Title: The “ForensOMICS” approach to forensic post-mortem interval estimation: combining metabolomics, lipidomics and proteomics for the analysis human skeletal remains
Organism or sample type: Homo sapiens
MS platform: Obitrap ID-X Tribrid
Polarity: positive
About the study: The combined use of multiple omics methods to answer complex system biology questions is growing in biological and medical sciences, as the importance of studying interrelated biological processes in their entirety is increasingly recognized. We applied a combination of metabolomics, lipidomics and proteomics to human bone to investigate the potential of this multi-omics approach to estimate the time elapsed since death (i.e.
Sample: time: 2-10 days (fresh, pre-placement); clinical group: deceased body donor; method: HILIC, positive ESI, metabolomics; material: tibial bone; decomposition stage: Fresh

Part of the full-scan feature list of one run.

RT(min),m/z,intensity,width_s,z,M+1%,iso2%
4.85,577.7428,2.5e5,7,3,97,-
4.85,312.1546,2.5e5,6,-,-,-
4.85,491.3733,2.3e5,23,1,19,-
4.85,513.8877,2.1e5,18,-,-,-
4.85,548.7266,2.0e5,77,-,-,-
4.85,539.0484,2.0e5,2,-,-,-
4.85,690.4935,2.0e5,22,-,-,-
4.85,800.0571,2.0e5,17,-,-,-
4.85,311.1706,1.9e5,5,-,-,-
4.85,563.7357,1.8e5,4,-,-,-
4.85,583.4089,1.8e5,2,-,-,-
4.85,483.3758,1.8e5,26,-,-,-
4.85,621.7686,1.8e5,2,-,-,-
4.85,797.9975,1.7e5,4,-,-,-
4.85,552.3508,1.7e5,12,-,-,-
4.85,442.2291,1.5e5,11,1,30,-
4.85,553.7238,1.4e5,5,-,-,-
4.85,602.4413,1.4e5,24,-,-,-
4.85,467.3004,1.4e5,4,-,-,-
4.85,621.8931,1.4e5,18,-,-,-
4.85,593.0868,1.3e5,2,-,-,-
4.85,506.3920,1.3e5,5,-,-,-
4.85,709.9455,1.3e5,26,-,-,-
4.85,778.5457,1.3e5,6,-,-,-
4.85,438.3783,1.2e5,86,1,34,-
4.85,902.1250,1.2e5,5,-,-,-
4.85,445.2876,1.1e5,9,-,-,-
4.85,611.0516,1.1e5,5,-,-,-
4.85,861.6680,1.1e5,24,-,-,-
4.85,468.2445,1.1e5,5,-,-,-
4.85,598.0839,1.0e5,3,3,55,-
4.85,524.3727,1.0e5,6,-,-,-
4.85,468.3887,1.0e5,12,-,-,-
4.85,776.4844,9.6e4,3,-,-,-
4.85,553.0194,9.1e4,10,-,-,-
4.85,128.0858,8.9e4,3,-,-,-
4.85,256.1285,8.8e4,12,-,-,-
4.85,423.2747,8.8e4,32,-,-,-
4.85,105.0655,8.6e4,5,-,-,-
4.85,305.1563,8.2e4,8,-,-,-
4.85,924.1379,8.2e4,4,-,-,-
4.85,430.2642,8.1e4,3,-,-,-
4.85,245.1601,7.9e4,6,-,-,-
4.85,102.1274,7.8e4,29,-,-,-
4.85,921.6891,7.7e4,20,-,-,-
4.85,295.1370,7.4e4,5,-,-,-
4.85,612.7592,7.4e4,5,-,-,-
4.85,519.0414,7.2e4,11,-,-,-
4.85,555.8543,7.1e4,11,-,-,-
4.85,909.6208,6.9e4,5,-,-,-
4.85,745.5850,6.4e4,15,-,-,-
4.85,644.4076,6.3e4,27,-,-,-
4.85,243.1333,6.2e4,6,-,-,-
4.85,618.2747,6.2e4,3,-,-,-
4.85,518.3160,5.8e4,3,-,-,-
4.85,217.1045,5.7e4,9,-,-,-
4.85,422.3837,5.3e4,13,-,-,-
4.86,145.1331,5.5e4,8,-,-,-
4.88,524.7076,8.1e4,4,-,-,-
4.88,129.0785,6.6e4,5,-,-,-
4.89,155.1287,5.5e4,5,-,-,-
4.91,508.6591,1.1e5,69,-,-,-
4.91,489.3137,9.8e4,13,-,-,-
4.91,213.0864,7.1e4,6,-,-,-
4.91,453.7845,6.7e4,10,-,-,-
4.92,158.1535,2.8e5,6,1,13,-
4.92,330.1651,8.9e4,11,-,-,-
4.92,199.1072,8.1e4,5,-,-,-
4.93,171.1236,1.9e5,5,-,-,-
4.93,279.1696,1.6e5,8,1,23,-
4.93,212.1024,1.5e5,9,-,-,-
4.93,218.1381,1.0e5,6,-,-,-
4.93,245.1238,6.7e4,7,-,-,-
4.94,228.0973,1.8e5,5,-,-,-
4.95,267.1057,3.5e5,6,-,-,-
4.95,252.0948,2.2e5,7,-,-,-
4.95,534.3869,8.0e4,21,-,-,-
4.96,174.1232,1.8e5,6,-,-,-
4.96,880.1115,1.4e5,15,-,-,-
4.96,184.0633,1.2e5,6,-,-,-
4.96,139.0862,1.1e5,6,-,-,-
4.96,230.1129,6.0e4,9,-,-,-
4.96,352.1587,5.3e4,6,-,-,-
4.97,131.0811,8.2e4,7,-,-,-
4.97,582.3699,6.3e4,22,-,-,-
4.99,351.1634,2.3e5,12,-,-,-
5.00,904.6907,2.9e5,39,-,-,-
5.00,835.5842,2.9e5,7,2,90,-
5.00,563.0674,2.5e5,17,-,-,-
5.00,777.5424,2.4e5,64,-,-,-
5.00,753.4699,2.3e5,4,-,-,-
5.00,821.5687,2.0e5,3,2,87,-
5.00,756.5330,1.8e5,3,-,-,-
5.00,526.4303,1.6e5,15,-,-,-
5.00,491.8751,1.5e5,9,-,-,-
5.00,814.5745,1.5e5,14,-,-,-
5.00,270.1442,1.4e5,8,-,-,-
5.00,696.4361,1.4e5,7,-,-,-
5.00,788.6076,1.4e5,14,-,-,-
5.00,533.3394,1.4e5,12,-,-,-
5.00,194.1170,1.3e5,15,-,-,-
5.00,656.5293,1.2e5,4,-,-,-
5.00,964.7120,1.2e5,28,1,60,-
5.00,817.6420,1.0e5,35,-,-,-
5.00,480.4251,1.0e5,6,-,-,-
5.00,877.6628,1.0e5,5,-,-,-
5.00,902.6266,9.6e4,6,-,-,-
5.00,646.9685,9.6e4,2,-,-,-
5.00,452.3941,9.0e4,8,-,-,-
5.00,479.3087,8.7e4,13,-,-,-
5.00,187.1435,8.6e4,4,-,-,-
5.00,245.1853,8.4e4,13,-,-,-
5.00,866.0961,8.4e4,16,-,-,-
5.00,722.5083,8.4e4,13,-,-,-
5.00,523.6687,8.0e4,13,-,-,-
5.00,729.5904,7.2e4,11,-,-,-
5.00,393.2095,7.0e4,14,-,-,-
5.00,528.9065,6.8e4,3,-,-,-
5.00,760.4615,6.8e4,8,-,-,-
5.00,436.3991,6.7e4,13,-,-,-
5.00,202.1433,6.7e4,10,-,-,-
5.00,464.4302,6.7e4,35,-,-,-
5.00,508.9935,6.7e4,27,-,-,-
5.00,653.4123,6.5e4,64,-,-,-
5.00,572.9322,6.3e4,12,-,-,-
5.00,844.5850,6.2e4,17,-,-,-
5.00,482.3233,5.7e4,6,-,-,-
5.00,924.6400,5.7e4,20,-,-,-
5.00,430.2640,5.6e4,3,-,-,-
5.00,584.4719,5.5e4,19,-,-,-
5.01,355.2084,7.0e4,6,-,-,-
5.02,143.1175,1.1e5,7,-,-,-
5.03,160.1076,1.6e5,2,-,-,-
5.03,640.4023,5.5e4,7,3,90,-
5.05,319.1368,1.1e5,6,-,-,-
5.05,257.1125,9.9e4,7,-,-,-
5.05,297.1549,9.4e4,8,-,-,-
5.05,307.1383,8.6e4,9,-,-,-
5.05,342.2126,5.4e4,8,-,-,-
5.06,422.2009,7.2e4,7,-,-,-
5.06,141.1018,6.1e4,6,-,-,-
5.06,267.1441,5.4e4,13,-,-,-
5.07,552.6851,1.2e5,5,-,-,-
5.07,400.2184,7.0e4,7,-,-,-
5.08,668.4807,2.3e5,7,-,-,-
5.08,548.3921,2.2e5,67,-,-,-
5.08,478.1900,2.2e5,6,1,21,-
5.08,753.9717,1.9e5,2,-,-,-
5.08,456.2084,1.7e5,5,-,-,-
5.08,427.2294,1.6e5,6,1,21,-
5.08,636.7790,1.2e5,3,-,-,-
5.08,552.4822,1.1e5,35,-,-,-
5.08,449.2116,1.1e5,4,-,-,-
5.08,945.6499,1.1e5,5,-,-,-
5.08,626.0621,7.8e4,5,-,-,-
5.08,815.0760,6.7e4,12,-,-,-
5.08,923.6362,6.5e4,18,-,-,-
5.08,887.6074,6.4e4,5,1,60,-
5.08,789.6111,6.3e4,39,-,-,-
5.08,328.2323,6.2e4,7,-,-,-
5.08,641.5381,6.2e4,5,-,-,-
5.08,172.1076,6.0e4,6,-,-,-
5.08,424.3629,6.0e4,67,-,-,-
5.08,885.5480,5.8e4,2,-,-,-
5.08,292.1262,5.6e4,11,-,-,-
5.08,597.5118,5.6e4,20,-,-,-
5.08,644.4569,5.4e4,5,-,-,-
5.08,866.5976,5.4e4,5,-,-,-
5.09,514.2261,2.3e5,6,1,24,-
5.09,754.4734,6.7e4,18,-,-,-
5.09,181.0091,1.3e5,7,-,-,-
5.09,475.2179,9.1e4,6,-,-,-
5.09,175.0012,8.6e4,6,-,-,-
5.11,173.4610,1.8e5,2,-,-,-
5.11,549.0610,1.3e5,4,-,-,-
5.11,341.1814,7.8e4,6,-,-,-
5.11,273.0834,7.0e4,3,-,-,-
5.12,138.0424,2.9e5,6,-,-,-
5.12,324.1546,6.8e4,9,-,-,-
5.13,250.1039,1.1e5,5,-,-,-
5.14,272.0859,1.3e5,5,-,-,-
5.14,666.1300,5.4e4,27,-,-,-
5.15,137.0395,2.2e5,8,-,-,-
5.15,114.0801,1.8e5,2,-,-,-
5.15,160.1075,1.5e5,3,-,-,-
5.15,599.8802,1.1e5,39,-,-,-
5.15,690.9945,6.3e4,19,-,-,-
5.15,137.0640,5.9e4,2,-,-,-
5.15,627.4352,5.9e4,13,-,-,-
5.15,192.1126,5.8e4,6,-,-,-
5.16,605.3025,9.3e4,4,-,-,-
5.16,607.7620,8.2e4,6,-,-,-
5.18,249.1063,2.4e5,5,-,-,-
5.19,113.7232,9.8e4,4,-,-,-
5.19,114.4099,9.4e4,8,-,-,-
5.19,228.1215,6.6e4,7,-,-,-
5.20,235.9726,1.4e5,8,-,-,-
5.20,254.1128,5.6e4,7,-,-,-
5.22,126.0545,3.8e5,10,-,-,-
5.22,384.1989,6.9e4,6,-,-,-
